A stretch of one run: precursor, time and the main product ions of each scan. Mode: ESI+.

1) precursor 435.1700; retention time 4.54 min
```text
435.164,1.000
379.100,0.127
247.004,0.112
245.000,0.087
147.118,0.080
323.037,0.074
246.003,0.074
148.122,0.047
378.097,0.043
322.035,0.038
149.125,0.028
281.122,0.021
223.054,0.021
217.153,0.018
321.030,0.018
224.057,0.017
215.145,0.015
225.058,0.014
91.055,0.011
163.017,0.011
398.955,0.008
```

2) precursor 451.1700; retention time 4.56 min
```text
244.922,1.000
395.072,0.857
198.968,0.126
433.130,0.060
387.176,0.043
```

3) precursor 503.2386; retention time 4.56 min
```text
503.237,1.000
217.101,0.648
447.174,0.516
353.191,0.194
297.128,0.041
371.202,0.038
165.032,0.038
149.038,0.035
315.139,0.034
```

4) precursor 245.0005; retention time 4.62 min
```text
163.054,1.000
83.059,0.661
147.012,0.389
151.130,0.245
227.183,0.214
203.139,0.198
160.972,0.181
171.118,0.116
216.759,0.079
120.108,0.068
198.988,0.065
188.161,0.058
125.081,0.055
117.072,0.052
188.830,0.051
152.932,0.049
64.972,0.043
132.024,0.043
136.071,0.042
227.940,0.041
226.210,0.041
```

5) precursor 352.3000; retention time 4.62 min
```text
238.145,1.000
194.116,0.859
204.961,0.371
245.828,0.351
130.874,0.338
181.862,0.335
99.121,0.332
159.915,0.332
131.894,0.321
199.119,0.318
96.976,0.316
205.975,0.298
123.011,0.290
158.866,0.287
```

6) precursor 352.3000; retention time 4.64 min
```text
238.103,1.000
294.288,0.570
335.136,0.516
334.203,0.226
194.187,0.226
307.315,0.118
282.126,0.101
278.300,0.050
222.150,0.048
267.023,0.048
180.093,0.044
317.303,0.042
239.137,0.042
```

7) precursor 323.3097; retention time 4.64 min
```text
261.224,1.000
243.213,0.496
278.251,0.468
95.087,0.245
306.210,0.241
163.150,0.196
123.118,0.180
109.102,0.175
135.118,0.162
323.309,0.154
233.229,0.153
306.246,0.149
137.134,0.146
149.134,0.134
288.197,0.131
161.134,0.128
173.135,0.127
121.103,0.122
177.166,0.108
305.238,0.098
147.118,0.093
151.150,0.090
```

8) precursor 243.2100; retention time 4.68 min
```text
173.202,1.000
187.160,0.988
159.166,0.526
161.106,0.439
215.222,0.338
201.192,0.332
175.221,0.269
145.128,0.264
131.141,0.223
121.106,0.196
135.153,0.144
133.163,0.107
105.079,0.050
187.901,0.041
```

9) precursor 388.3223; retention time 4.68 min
```text
332.137,1.000
175.017,0.360
331.134,0.286
176.021,0.113
276.074,0.106
231.080,0.094
232.085,0.086
275.071,0.078
370.167,0.061
228.056,0.042
```

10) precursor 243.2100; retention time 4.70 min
```text
187.148,1.000
173.142,0.913
159.113,0.505
215.210,0.420
201.204,0.363
145.072,0.350
161.098,0.323
147.055,0.286
131.100,0.262
133.073,0.160
226.187,0.157
135.064,0.131
175.143,0.113
109.130,0.094
225.206,0.072
105.100,0.065
119.046,0.056
121.080,0.054
```

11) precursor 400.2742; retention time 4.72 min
```text
300.188,1.000
290.280,0.825
368.361,0.748
355.329,0.723
323.215,0.632
337.300,0.531
299.173,0.435
382.388,0.432
383.335,0.369
310.187,0.105
255.322,0.085
199.101,0.082
266.253,0.075
200.167,0.074
340.191,0.069
369.315,0.069
372.330,0.069
342.353,0.059
204.144,0.057
356.221,0.057
294.236,0.053
365.163,0.052
```

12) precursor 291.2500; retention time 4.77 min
```text
274.147,1.000
273.231,0.626
256.150,0.163
245.252,0.155
255.202,0.133
151.092,0.130
233.131,0.082
231.029,0.076
274.957,0.074
259.092,0.068
227.082,0.059
207.157,0.048
163.114,0.048
179.104,0.048
155.090,0.042
```

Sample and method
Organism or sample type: Mus musculus
Instrument: LTQ Orbitrap Velos
Preparation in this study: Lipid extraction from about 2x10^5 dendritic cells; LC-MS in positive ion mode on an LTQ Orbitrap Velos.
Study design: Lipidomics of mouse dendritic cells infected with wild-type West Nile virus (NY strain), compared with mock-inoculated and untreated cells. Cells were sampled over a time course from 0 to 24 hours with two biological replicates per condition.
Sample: material: dendritic cells; method: lipidomics, positive mode, LTQ Orbitrap Velos; treatment: untreated; time: 0 h
Data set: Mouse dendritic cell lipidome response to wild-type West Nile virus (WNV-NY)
